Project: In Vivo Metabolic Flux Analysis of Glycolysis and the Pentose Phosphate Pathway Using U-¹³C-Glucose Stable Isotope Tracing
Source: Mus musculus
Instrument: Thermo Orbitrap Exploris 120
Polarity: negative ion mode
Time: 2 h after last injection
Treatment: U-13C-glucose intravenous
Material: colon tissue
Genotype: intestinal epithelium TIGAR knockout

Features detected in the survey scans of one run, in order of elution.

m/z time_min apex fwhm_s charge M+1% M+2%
180.0416 4.51 4.3e5 2 - - -
358.0463 4.51 4.1e5 3 1 38 80
344.0792 4.51 3.5e5 2 - - -
118.0137 4.51 2.6e5 2 - - -
238.9289 4.51 2.5e5 4 - - -
587.0267 4.51 2.3e5 2 - - -
359.0427 4.51 1.8e6 3 1 18 -
179.0383 4.51 6.2e5 2 - - -
133.0143 4.51 5.8e5 3 - - -
88.0121 4.51 3.6e5 4 - - -
157.0142 4.51 3.3e5 2 - - -
201.0710 4.52 1.1e6 4 1 24 17
168.9893 4.52 5.9e5 6 - - -
134.0472 4.52 3.8e5 7 - - -
147.0686 4.52 2.1e6 3 - - -
343.0758 4.52 1.0e6 3 - - -
245.9716 4.52 3.5e5 5 - - -
128.0353 4.53 1.2e6 2 - - -
109.0407 4.53 8.3e5 2 - - -
481.1640 4.53 3.9e5 2 1 43 -
347.0506 4.53 3.7e5 3 - - -
493.1197 4.53 2.8e5 2 - - -
142.9986 4.53 1.5e6 1 - - -
244.9740 4.53 6.5e5 6 - - -
129.0580 4.53 6.2e5 2 - - -
130.0614 4.53 2.4e5 2 - - -
173.0092 4.54 1.3e6 2 1 9 -
128.0547 4.54 9.7e5 3 - - -
148.0720 4.54 8.7e5 2 - - -
243.9761 4.54 7.6e5 5 1 24 -
329.0870 4.54 4.0e5 3 - - -
129.0387 4.54 3.2e5 3 - - -
257.0781 4.54 2.6e5 2 - - -
142.9986 4.54 1.8e6 1 - - -
128.0354 4.54 1.4e6 2 - - -
494.1171 4.54 7.5e5 2 1 46 -
496.1246 4.54 4.0e5 2 1 45 -
459.1696 4.54 2.7e5 2 - - -
227.0524 4.54 2.6e5 5 1 21 -
487.1780 4.54 2.5e5 2 1 27 -
315.1197 4.55 1.6e6 2 - - -
348.0484 4.55 7.7e5 3 1 31 -
316.1231 4.55 6.7e5 3 - - -
317.1264 4.55 3.0e5 2 - - -
87.0087 4.55 1.7e6 2 - - -
112.0517 4.55 1.5e6 3 - - -
230.0394 4.55 4.0e5 3 1 18 -
167.0438 4.55 2.4e5 4 - - -
384.0251 4.56 2.8e5 2 1 35 32
220.9295 4.56 2.4e5 3 1 19 -
99.0087 4.56 3.6e5 2 - - -
262.0006 4.56 3.5e5 6 - - -
124.0074 4.56 2.7e5 3 - - -
237.9561 4.56 2.6e5 3 1 21 34
236.9713 4.57 1.3e6 3 - - -
227.0649 4.57 1.1e6 4 1 26 12
117.9287 4.57 3.2e5 2 - - -
129.0193 4.58 8.3e5 2 - - -
194.9058 4.58 7.4e5 2 - - -
203.0231 4.58 6.3e5 12 - - -
117.9287 4.58 3.8e5 1 - - -
165.0404 4.59 1.1e6 2 - - -
361.0907 4.59 1.2e6 2 1 23 29
784.1499 4.59 8.2e5 3 1 33 11
471.1832 4.60 1.0e6 2 1 39 21
321.0828 4.60 6.3e5 3 1 13 -
168.9894 4.60 5.0e5 8 - - -
328.1242 4.60 2.9e5 3 - - -
195.0510 4.60 1.8e6 4 - - -
191.0197 4.60 1.1e6 2 - - -
75.0087 4.60 8.2e5 2 - - -
171.0064 4.60 5.5e5 1 - - -
198.0611 4.60 3.9e5 3 - - -
112.0517 4.61 1.5e6 4 - - -
197.0577 4.61 3.8e5 4 - - -
175.0724 4.61 2.6e5 2 - - -
402.1646 4.61 1.6e6 3 1 29 12
87.0087 4.61 9.1e5 1 - - -
131.0462 4.61 7.5e5 1 - - -
196.0544 4.61 5.1e5 13 - - -
134.0472 4.61 3.8e5 8 - - -
277.1405 4.62 6.3e5 2 1 17 -
433.0552 4.62 4.9e5 5 - - -
92.0345 4.62 3.7e5 19 - - -
331.1277 4.62 2.6e5 3 - - -
671.1965 4.62 2.4e5 4 1 32 -
234.0255 4.62 3.2e5 4 - - -
458.1284 4.62 2.8e5 5 1 42 -
319.0912 4.62 2.7e5 4 - - -
235.9790 4.62 2.4e5 13 - - -
195.0510 4.63 1.9e6 2 - - -
259.0129 4.63 1.9e6 5 1 11 -
75.0087 4.63 1.0e6 1 - - -
146.0652 4.63 8.4e5 2 - - -
299.1016 4.63 7.0e5 3 - - -
179.0561 4.63 6.0e5 4 - - -
114.0196 4.63 4.5e5 1 - - -
441.2031 4.63 4.4e5 42 - - -
492.0786 4.63 4.4e5 5 - - -
319.1269 4.63 3.5e5 3 - - -
